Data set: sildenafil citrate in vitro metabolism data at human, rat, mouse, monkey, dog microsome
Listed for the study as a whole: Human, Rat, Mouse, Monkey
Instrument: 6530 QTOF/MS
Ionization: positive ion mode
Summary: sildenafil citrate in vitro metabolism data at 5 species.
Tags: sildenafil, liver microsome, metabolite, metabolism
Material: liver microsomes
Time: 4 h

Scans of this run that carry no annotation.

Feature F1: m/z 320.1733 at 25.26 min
100.048 100
103.957 22
108.008 13
116.135 17
122.057 12
125.060 38
128.945 24
140.922 37
147.079 20
149.920 30
153.011 25
192.100 13
202.904 39
312.750 36

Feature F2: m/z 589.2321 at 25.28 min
105.071 38
138.065 27
143.028 63
214.919 20
241.085 21
244.881 18
277.081 32
308.149 41
325.122 24
361.152 100
403.206 19
437.377 55
440.814 32
549.361 27

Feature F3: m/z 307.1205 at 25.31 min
103.053 7
117.073 7
118.044 19
131.052 7
133.065 51
133.997 14
146.037 26
161.059 45
174.038 25
177.928 8
189.059 42
202.027 32
217.048 100
218.050 8

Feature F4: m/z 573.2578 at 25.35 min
253.099 3
271.114 6
295.149 1
326.127 3
343.138 38
344.147 5
413.183 2
414.180 1
432.844 1
485.191 2
501.237 22
502.232 7
502.796 2
573.255 100

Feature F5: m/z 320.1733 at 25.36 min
100.045 100
109.068 40
116.889 48
128.941 45
140.962 42
144.872 46
148.965 30
159.043 30
169.096 35
185.885 58
191.067 49
199.927 49
202.913 37
205.044 39

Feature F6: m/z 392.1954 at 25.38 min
108.048 19
118.091 15
128.870 17
134.081 9
136.058 100
146.938 12
189.051 36
208.979 43
214.928 12
214.961 11
256.901 17
258.882 9
260.904 23
262.887 10

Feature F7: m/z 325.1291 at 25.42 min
107.897 18
114.978 7
123.078 100
139.966 14
147.990 18
150.956 47
160.963 23
162.904 22
171.862 12
178.954 26
189.932 17
202.906 67
219.881 30
220.920 30

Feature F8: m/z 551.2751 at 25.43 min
100.049 100
100.941 12
192.907 11
199.126 33
238.916 9
264.156 29
264.196 15
266.955 40
282.905 17
318.904 17
391.751 48
417.903 42
429.483 9
482.185 9

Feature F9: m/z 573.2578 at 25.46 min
109.060 1
181.078 3
253.101 1
271.119 1
325.125 2
337.262 1
343.139 34
344.139 5
345.152 3
403.186 1
485.197 3
501.242 9
502.237 4
573.255 100

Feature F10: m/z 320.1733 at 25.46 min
100.047 59
109.062 15
116.968 18
119.084 30
124.994 40
132.964 14
149.019 66
173.087 17
177.940 20
202.910 100
220.914 23
241.134 27
242.885 47
259.089 24

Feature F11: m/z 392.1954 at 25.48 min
100.048 100
160.963 58
174.841 51
175.904 24
190.073 60
208.937 23
210.934 46
212.876 57
212.913 36
216.923 26
216.967 64
226.952 59
258.865 88
275.890 23

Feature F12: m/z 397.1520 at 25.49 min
110.921 21
121.065 20
136.056 53
141.998 22
146.931 21
147.039 41
147.078 27
204.902 30
216.944 23
222.039 33
223.089 25
235.036 41
242.890 56
280.886 100

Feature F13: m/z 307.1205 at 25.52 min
118.041 35
119.049 13
133.064 44
134.011 14
134.069 12
146.037 37
161.062 74
174.026 21
189.052 13
192.098 16
202.029 72
217.051 100
218.052 21
241.051 12

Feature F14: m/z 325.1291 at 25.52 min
103.036 60
105.018 46
105.079 61
124.933 38
127.873 43
138.912 57
146.057 37
146.935 42
151.015 38
153.059 76
153.137 65
178.893 46
193.890 63
202.903 100

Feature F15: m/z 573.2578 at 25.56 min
101.062 2
161.060 2
162.024 2
184.055 2
253.104 3
271.117 5
325.136 2
343.141 26
344.142 6
353.763 2
485.199 2
501.240 16
502.242 6
573.257 100

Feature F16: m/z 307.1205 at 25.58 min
105.073 10
116.063 9
116.990 13
118.040 22
134.001 13
134.065 10
140.952 9
149.031 11
161.058 34
174.035 16
189.058 34
202.025 46
217.049 100
218.050 12

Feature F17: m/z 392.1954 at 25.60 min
100.045 100
103.902 14
109.100 63
121.099 42
127.944 32
138.880 24
150.062 34
160.908 34
177.891 24
199.896 21
212.980 39
232.901 40
262.882 26
293.027 17

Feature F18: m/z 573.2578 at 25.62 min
137.062 1
171.114 1
201.119 1
209.091 1
253.109 2
271.110 3
343.140 24
344.148 5
348.752 1
457.207 3
485.198 2
501.243 10
502.223 2
573.253 100

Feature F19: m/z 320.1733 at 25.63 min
100.046 85
101.047 45
110.971 29
114.985 23
117.952 39
122.954 52
140.957 38
150.933 30
150.956 27
178.957 24
198.922 53
202.908 100
242.900 20
243.046 66

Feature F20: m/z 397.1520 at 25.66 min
154.974 47
161.903 100
165.061 80
180.090 33
186.916 17
189.883 20
196.926 32
201.924 22
219.882 35
232.873 17
242.927 53
282.920 73
296.863 36
325.113 28

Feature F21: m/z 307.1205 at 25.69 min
119.015 14
133.065 29
133.997 14
146.035 35
147.044 12
160.044 13
161.060 69
162.059 16
174.031 19
189.056 18
202.026 62
203.027 16
217.052 100
218.054 18

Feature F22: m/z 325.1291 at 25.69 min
108.962 44
126.869 29
134.905 30
138.977 39
140.955 51
149.094 53
155.896 90
156.099 53
176.956 44
178.944 70
184.020 59
194.017 41
202.910 100
208.926 43

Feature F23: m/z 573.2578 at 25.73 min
135.121 1
239.102 2
253.116 3
271.112 4
289.121 1
325.120 2
343.140 19
344.144 4
485.196 2
486.205 1
501.231 12
502.238 2
544.244 1
573.253 100

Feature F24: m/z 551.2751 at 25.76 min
100.048 70
103.110 34
210.895 82
225.070 41
240.900 100
251.092 34
274.822 31
289.133 29
289.804 41
291.863 36
292.149 42
311.906 48
335.118 60
345.043 27

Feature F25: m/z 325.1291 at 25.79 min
100.047 53
116.974 72
120.081 33
129.092 68
148.925 53
152.951 29
163.094 47
175.892 33
177.070 64
184.881 33
196.977 38
202.909 94
219.884 100
220.909 38

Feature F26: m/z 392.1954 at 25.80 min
100.042 48
112.899 100
115.078 31
136.056 57
156.997 65
164.874 26
164.914 37
167.018 34
189.956 34
218.044 39
224.879 49
262.932 40
268.903 64
345.822 43

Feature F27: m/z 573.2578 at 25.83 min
197.087 2
253.103 2
271.114 3
291.130 2
325.119 2
343.138 27
344.145 3
398.839 2
400.774 2
413.182 3
485.210 5
501.231 22
502.245 5
573.258 100

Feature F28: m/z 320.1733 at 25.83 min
100.048 100
107.085 35
113.017 25
118.037 35
124.028 41
128.949 32
151.036 31
157.039 23
160.963 29
162.870 45
177.083 31
180.087 25
196.962 50
220.920 24

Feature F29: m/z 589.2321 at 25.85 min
159.091 50
197.966 14
260.197 54
330.155 33
347.847 44
353.055 100
422.493 19
439.779 81
453.130 28
462.855 18
497.145 50
519.227 39
520.240 25
556.874 27

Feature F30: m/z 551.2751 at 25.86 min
100.047 100
143.068 26
163.123 13
195.766 20
201.094 23
210.991 19
217.866 30
268.786 18
314.115 14
325.118 12
377.083 25
410.208 81
419.039 22
497.565 11

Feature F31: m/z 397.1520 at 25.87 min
117.070 100
131.029 17
136.060 43
146.933 56
151.911 20
157.010 39
163.911 28
173.871 17
237.116 34
262.881 32
263.111 27
269.848 15
282.856 17
283.070 25

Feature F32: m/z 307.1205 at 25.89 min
105.072 19
115.053 27
131.052 20
133.065 63
146.036 54
160.051 21
161.058 100
162.067 22
174.033 27
189.057 57
202.028 84
217.050 70
218.053 62
229.056 57

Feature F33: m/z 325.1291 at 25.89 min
111.083 81
111.877 41
120.076 65
121.060 65
123.078 49
126.883 52
127.880 40
153.912 100
160.888 45
160.969 83
161.040 86
193.104 57
202.907 88
242.892 63

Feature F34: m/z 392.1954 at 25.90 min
100.049 94
108.044 100
127.024 39
174.969 21
188.899 56
201.861 59
215.865 27
218.042 55
223.091 24
233.037 79
248.884 23
272.742 28
288.901 38
307.187 40

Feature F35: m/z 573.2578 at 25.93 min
123.043 1
165.051 2
231.029 1
253.106 3
254.113 2
271.123 3
325.125 5
343.139 29
344.143 6
425.265 2
430.192 2
501.236 19
502.229 4
573.255 100

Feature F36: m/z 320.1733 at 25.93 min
100.045 32
100.929 36
100.974 37
113.051 50
122.944 31
126.972 27
128.949 84
130.957 78
133.039 100
156.953 66
157.958 47
172.903 55
173.924 32
174.041 30

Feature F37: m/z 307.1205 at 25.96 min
118.042 24
133.064 24
134.067 29
144.914 18
146.036 33
161.060 100
174.025 29
189.059 53
190.055 16
202.027 50
202.911 18
217.054 82
218.047 21
229.047 13

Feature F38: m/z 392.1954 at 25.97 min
100.052 33
123.041 100
126.025 21
126.966 26
140.912 39
157.108 19
160.912 23
165.072 86
169.083 21
194.981 49
243.005 39
243.088 21
259.154 26
259.945 26

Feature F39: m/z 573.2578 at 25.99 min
193.059 2
225.068 2
245.094 2
271.117 4
289.125 2
295.911 2
325.132 2
335.935 3
343.136 27
344.140 5
485.197 2
501.229 19
502.251 4
573.258 100

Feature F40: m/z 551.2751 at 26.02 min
100.052 100
102.052 30
143.066 13
161.052 17
181.089 18
217.134 38
223.143 15
227.137 23
295.164 33
307.008 15
308.190 11
410.005 14
445.023 21
463.543 14

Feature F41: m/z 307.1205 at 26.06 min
106.013 8
133.069 19
145.073 8
146.039 12
151.040 9
161.060 36
168.942 8
174.032 17
189.057 31
202.028 44
217.050 100
218.062 16
219.054 16
244.876 8

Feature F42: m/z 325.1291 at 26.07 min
102.008 27
108.970 44
110.073 11
111.033 14
129.019 11
134.990 17
146.930 15
150.950 17
151.902 13
161.043 24
202.905 100
218.930 36
220.923 17
283.884 14

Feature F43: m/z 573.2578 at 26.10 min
100.045 2
121.062 2
253.114 3
271.117 3
325.135 2
343.141 41
344.143 5
388.840 1
457.212 3
487.247 2
501.233 14
501.792 2
502.241 3
573.256 100

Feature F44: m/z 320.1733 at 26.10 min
100.047 100
101.045 56
102.054 14
121.021 18
125.944 20
128.871 21
128.958 20
152.050 27
156.951 23
166.870 20
174.947 18
189.061 21
196.962 16
202.906 54

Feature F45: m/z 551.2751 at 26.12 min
100.048 100
100.125 21
187.099 43
228.823 48
257.028 45
257.107 43
313.043 21
320.157 31
346.929 24
360.862 52
389.048 36
401.906 39
457.801 40
465.203 38

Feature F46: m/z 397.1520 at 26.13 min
126.003 97
132.061 100
136.122 93
137.018 22
147.083 23
155.081 33
163.055 40
199.079 30
219.076 77
231.863 54
238.838 44
238.932 64
246.135 32
276.874 27

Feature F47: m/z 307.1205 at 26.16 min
103.053 18
118.041 27
133.063 23
146.040 39
146.870 8
147.037 20
149.030 8
161.060 56
162.063 12
189.055 30
202.026 54
202.907 11
217.051 100
218.059 15

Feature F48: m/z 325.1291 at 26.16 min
100.046 100
112.974 35
128.870 37
135.063 27
138.985 53
151.859 33
152.904 40
159.112 48
175.892 53
176.881 63
201.100 30
202.902 45
220.909 30
244.873 46

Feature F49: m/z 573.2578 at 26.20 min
110.068 2
217.097 2
247.079 3
253.097 3
325.143 2
326.116 3
343.139 37
344.139 6
369.143 4
485.192 6
501.236 8
502.245 4
503.241 2
573.259 100

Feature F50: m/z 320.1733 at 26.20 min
100.044 100
100.994 40
117.069 25
140.956 34
152.909 26
156.887 26
158.953 35
164.954 64
172.044 74
182.912 65
183.081 31
183.911 77
203.912 41
218.039 86

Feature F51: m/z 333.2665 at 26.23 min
100.930 49
105.069 48
106.076 38
107.044 42
108.091 60
109.103 59
112.085 47
133.103 37
136.069 42
161.131 34
174.915 45
174.953 38
199.930 42
248.890 100

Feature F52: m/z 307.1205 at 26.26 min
103.060 11
115.057 16
116.988 19
118.042 18
119.048 12
133.066 10
134.001 14
146.037 66
161.061 61
174.040 19
189.059 19
202.027 36
217.050 100
218.049 16

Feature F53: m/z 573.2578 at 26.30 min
253.108 2
271.117 2
325.123 4
331.992 2
343.139 26
344.143 8
350.900 2
404.093 1
457.178 2
485.220 2
501.237 12
502.238 6
503.238 2
573.258 100

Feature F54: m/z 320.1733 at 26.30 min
100.049 100
116.988 22
121.064 19
136.055 15
140.957 72
141.936 15
157.869 12
176.964 13
183.921 24
184.891 21
198.965 25
202.911 36
220.918 16
243.813 14

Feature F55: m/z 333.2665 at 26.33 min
107.047 96
107.085 100
109.103 53
110.102 84
119.085 79
123.112 38
135.117 74
139.920 40
144.040 69
144.915 35
167.078 39
198.933 40
199.935 43
214.882 37

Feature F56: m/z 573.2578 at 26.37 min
253.106 2
271.116 6
272.110 6
277.143 3
289.127 2
307.148 2
343.139 36
344.138 7
346.156 1
485.204 2
501.227 17
502.234 5
503.249 1
573.260 100

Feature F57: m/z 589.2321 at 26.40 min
107.962 57
117.065 100
169.143 12
183.128 48
314.899 26
335.169 14
371.053 8
374.826 16
406.285 8
414.955 33
420.219 16
423.133 40
462.283 8
574.322 29

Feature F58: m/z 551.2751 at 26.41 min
100.045 100
101.048 61
117.052 38
169.112 21
217.074 30
259.971 45
329.772 15
372.823 21
396.982 15
408.862 17
418.817 14
459.037 40
477.713 13
546.261 15

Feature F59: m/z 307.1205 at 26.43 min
105.071 14
106.004 12
107.006 18
118.041 15
133.064 24
135.006 12
146.038 24
161.060 65
162.063 17
174.036 13
189.055 31
202.026 57
217.048 100
244.874 10

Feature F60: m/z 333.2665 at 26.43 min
105.070 49
107.084 70
110.964 29
117.025 34
117.070 57
120.955 34
121.100 84
123.119 100
129.962 55
139.117 31
156.956 36
204.886 56
214.861 55
225.052 55

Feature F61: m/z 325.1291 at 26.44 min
132.912 27
133.098 25
140.909 25
145.027 56
165.915 28
168.903 39
173.991 45
179.968 16
184.894 31
192.881 30
196.971 17
202.906 100
220.916 29
244.868 21

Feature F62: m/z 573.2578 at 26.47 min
101.048 2
156.070 3
156.106 3
271.110 3
289.125 4
317.085 2
325.136 4
343.140 42
344.133 5
345.146 4
414.193 4
501.236 18
502.253 6
573.258 100

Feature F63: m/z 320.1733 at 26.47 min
100.046 100
101.015 28
101.051 69
114.981 27
118.911 59
125.061 57
137.024 28
165.066 31
174.946 29
183.919 32
202.909 96
202.982 35
214.824 47
220.922 30

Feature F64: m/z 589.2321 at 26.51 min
140.073 8
175.065 21
210.129 23
242.965 13
269.101 17
275.128 7
312.879 20
340.880 19
344.835 7
358.139 9
393.845 11
450.029 8
501.124 100
541.315 13

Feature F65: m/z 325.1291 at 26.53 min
103.038 16
111.904 18
124.935 26
138.994 8
146.979 15
148.969 13
172.008 10
173.131 9
184.903 24
194.929 9
196.956 21
202.912 100
204.905 19
220.927 10

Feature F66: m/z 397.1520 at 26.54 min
101.053 40
137.002 21
180.951 56
188.861 25
195.902 40
200.919 32
201.033 43
204.829 100
206.917 43
222.889 28
223.937 34
229.903 38
234.903 18
254.844 19

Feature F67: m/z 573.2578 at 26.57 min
153.090 2
185.025 4
231.046 2
255.122 2
271.120 2
272.113 2
325.121 2
326.039 2
336.860 2
343.138 39
344.136 8
501.237 9
502.241 1
573.256 100

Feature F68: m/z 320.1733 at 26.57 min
100.980 27
102.917 20
134.093 100
138.963 38
156.963 85
169.019 31
177.052 61
180.905 44
188.932 43
220.922 28
229.050 43
242.892 44
264.168 26
315.919 37

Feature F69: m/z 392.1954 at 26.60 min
100.050 100
115.009 37
115.988 56
120.048 33
123.032 59
136.061 48
157.889 23
176.997 36
198.931 39
224.890 25
243.884 17
274.831 33
295.974 14
345.997 17

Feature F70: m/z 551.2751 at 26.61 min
100.049 100
100.114 12
120.057 14
138.117 14
152.082 13
155.121 14
261.857 43
280.170 18
291.104 23
303.872 43
358.913 14
377.120 44
389.826 63
400.845 15

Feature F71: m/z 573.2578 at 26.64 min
131.070 2
227.086 2
271.112 4
272.124 2
310.180 2
317.927 2
343.141 28
344.137 8
344.913 2
369.113 1
485.201 3
501.250 8
502.233 6
573.258 100

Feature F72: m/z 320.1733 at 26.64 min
100.046 100
104.996 16
112.970 32
128.877 14
152.903 9
158.979 43
172.890 10
172.931 16
188.901 22
202.908 56
203.778 9
220.923 23
242.887 9
284.995 14

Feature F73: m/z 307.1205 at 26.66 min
105.074 48
118.038 51
128.061 17
133.067 27
134.001 22
135.014 26
146.037 78
161.060 96
191.061 32
202.030 24
202.910 58
217.051 100
218.060 34
229.052 27

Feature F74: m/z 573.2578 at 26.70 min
239.087 2
271.121 6
312.155 2
341.113 3
343.136 27
344.141 6
457.201 3
485.201 2
501.229 19
502.240 8
503.243 3
523.248 2
529.235 2
573.257 100

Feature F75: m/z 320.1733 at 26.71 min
100.046 100
101.059 33
102.945 33
105.071 33
113.012 43
131.077 56
143.918 47
145.057 57
149.103 46
155.893 54
188.902 28
202.904 86
209.879 36
228.871 31

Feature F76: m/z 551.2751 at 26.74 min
100.049 81
100.088 34
137.093 61
159.094 69
249.131 32
268.910 43
279.156 100
285.093 42
298.970 41
313.172 64
321.679 30
338.873 28
365.120 25
398.852 85

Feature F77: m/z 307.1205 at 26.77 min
114.944 15
118.038 23
128.939 19
133.063 58
146.036 52
158.041 13
161.057 74
162.058 16
186.028 13
189.055 72
202.027 85
202.906 12
217.048 100
218.056 62

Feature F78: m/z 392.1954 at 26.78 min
100.048 100
123.052 43
127.075 49
134.990 40
136.062 43
171.116 55
186.900 66
198.845 39
202.889 44
220.921 55
244.932 50
254.112 99
258.892 74
262.897 79

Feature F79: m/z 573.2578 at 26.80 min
101.049 2
163.053 2
168.966 3
253.103 5
271.120 5
272.120 2
311.179 2
343.137 46
344.140 8
459.241 2
485.914 2
501.226 8
502.241 5
573.255 100

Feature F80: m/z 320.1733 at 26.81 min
100.046 100
101.048 74
122.937 38
136.066 36
137.089 23
146.925 52
148.934 34
159.036 21
168.071 32
170.960 39
173.097 37
202.902 70
209.897 46
220.920 23

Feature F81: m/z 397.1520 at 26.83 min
101.017 100
111.080 50
136.066 32
149.097 39
154.984 62
176.883 28
188.910 52
202.915 40
228.094 26
232.800 30
245.152 57
268.216 22
280.901 32
293.812 18

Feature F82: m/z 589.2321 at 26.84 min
149.060 42
161.136 45
239.293 10
309.154 11
325.394 7
357.737 13
376.669 7
390.841 9
451.152 11
494.939 100
503.241 36
520.109 10
580.500 7
589.227 10

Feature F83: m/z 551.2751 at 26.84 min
100.047 17
121.110 26
143.078 32
146.903 7
165.065 36
211.100 100
269.117 21
344.187 8
366.226 14
374.766 32
444.143 20
466.756 10
476.171 12
489.285 15

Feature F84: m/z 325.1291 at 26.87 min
109.008 35
110.065 13
123.079 24
151.909 24
171.869 50
178.053 25
178.955 14
185.922 15
202.915 100
220.879 17
220.920 71
224.924 16
255.007 34
275.833 19

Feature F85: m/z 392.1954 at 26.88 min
100.049 80
143.084 81
146.941 100
150.986 43
156.890 75
178.899 51
189.084 56
191.106 46
214.931 42
220.921 41
260.893 44
260.960 45
286.898 42
342.839 45

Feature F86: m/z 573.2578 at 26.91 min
266.900 3
271.123 11
272.881 3
291.122 3
325.790 2
326.143 2
343.139 46
344.145 15
401.152 3
413.184 4
485.204 2
501.230 10
502.236 5
573.258 100

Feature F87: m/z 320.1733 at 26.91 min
100.048 100
100.104 15
102.088 32
105.074 26
112.965 19
117.072 61
125.054 13
129.074 20
148.958 24
160.054 21
165.065 31
170.906 21
204.074 14
284.071 22

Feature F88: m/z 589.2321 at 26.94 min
123.112 100
165.090 30
173.062 37
207.115 33
244.107 34
250.828 36
260.114 60
275.126 51
285.141 25
324.111 39
332.845 52
343.129 37
392.148 35
573.054 33

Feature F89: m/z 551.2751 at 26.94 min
190.116 55
257.976 32
297.926 100
340.813 24
353.848 29
368.795 28
390.872 46
398.956 20
411.788 22
411.817 15
417.885 18
418.193 49
424.131 36
541.500 14

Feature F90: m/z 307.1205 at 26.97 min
118.043 24
133.064 9
134.000 6
144.934 10
145.064 14
146.037 20
161.062 53
174.033 11
202.027 59
202.912 9
203.030 9
217.048 100
218.049 10
241.051 7

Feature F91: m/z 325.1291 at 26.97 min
105.072 33
108.963 29
109.010 34
125.047 27
125.884 36
151.110 24
171.865 81
172.858 52
175.895 33
178.030 33
202.908 90
204.909 32
220.919 100
237.988 33
